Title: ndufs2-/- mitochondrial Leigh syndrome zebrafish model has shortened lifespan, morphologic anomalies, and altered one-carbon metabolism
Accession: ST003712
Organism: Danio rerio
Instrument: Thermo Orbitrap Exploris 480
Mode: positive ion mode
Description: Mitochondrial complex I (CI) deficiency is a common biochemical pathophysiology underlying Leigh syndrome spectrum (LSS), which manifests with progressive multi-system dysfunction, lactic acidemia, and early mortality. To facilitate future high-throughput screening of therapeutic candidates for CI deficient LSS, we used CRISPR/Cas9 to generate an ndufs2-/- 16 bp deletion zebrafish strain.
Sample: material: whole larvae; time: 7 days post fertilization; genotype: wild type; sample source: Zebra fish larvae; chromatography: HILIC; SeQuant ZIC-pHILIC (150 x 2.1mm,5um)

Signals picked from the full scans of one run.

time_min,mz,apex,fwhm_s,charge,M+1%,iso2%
12.49,361.031,1.1e5,9,-,-,-
12.49,144.066,1.0e5,260,-,-,-
12.49,1134.986,9.9e4,9,-,-,-
12.49,1154.494,8.7e4,13,-,-,-
12.49,177.087,8.4e4,17,-,-,-
12.49,428.039,7.9e4,20,-,-,-
12.49,479.979,7.8e4,24,-,-,-
12.49,226.035,7.7e4,10,-,-,-
12.49,442.024,7.7e4,19,-,-,-
12.49,367.135,6.7e4,10,-,-,-
12.51,171.132,1.8e5,317,-,-,-
12.51,962.078,1.7e5,6,-,-,-
12.51,300.202,1.0e5,270,-,-,-
12.51,562.344,8.7e4,67,-,-,-
12.51,518.318,6.9e4,23,-,-,-
12.53,150.113,1.1e6,139,-,-,-
12.53,468.183,3.8e5,10,-,-,-
12.53,147.077,2.9e5,21,-,-,-
12.53,1049.449,2.3e5,7,-,-,-
12.53,149.024,2.1e5,294,-,-,-
12.53,1154.093,2.1e5,13,-,-,-
12.53,1049.631,1.6e5,16,-,-,-
12.53,687.099,1.5e5,13,-,-,-
12.53,962.245,1.2e5,26,-,-,-
12.53,1049.813,1.2e5,10,-,-,-
12.53,887.918,1.1e5,20,-,-,-
12.53,180.087,9.6e4,23,-,-,-
12.53,1049.084,9.4e4,17,-,-,-
12.53,710.096,8.9e4,7,-,-,-
12.53,540.331,7.9e4,34,-,-,-
12.56,366.041,1.0e6,24,-,-,-
12.56,234.077,7.8e5,17,-,-,-
12.56,250.051,6.5e5,19,-,-,-
12.56,336.209,3.3e5,16,2,37,-
12.56,248.036,1.7e5,20,-,-,-
12.56,232.062,1.4e5,20,-,-,-
12.56,1031.897,1.4e5,19,-,-,-
12.56,571.121,1.3e5,16,-,-,-
12.56,168.077,6.8e4,44,-,-,-
12.58,190.108,1.9e5,337,-,-,-
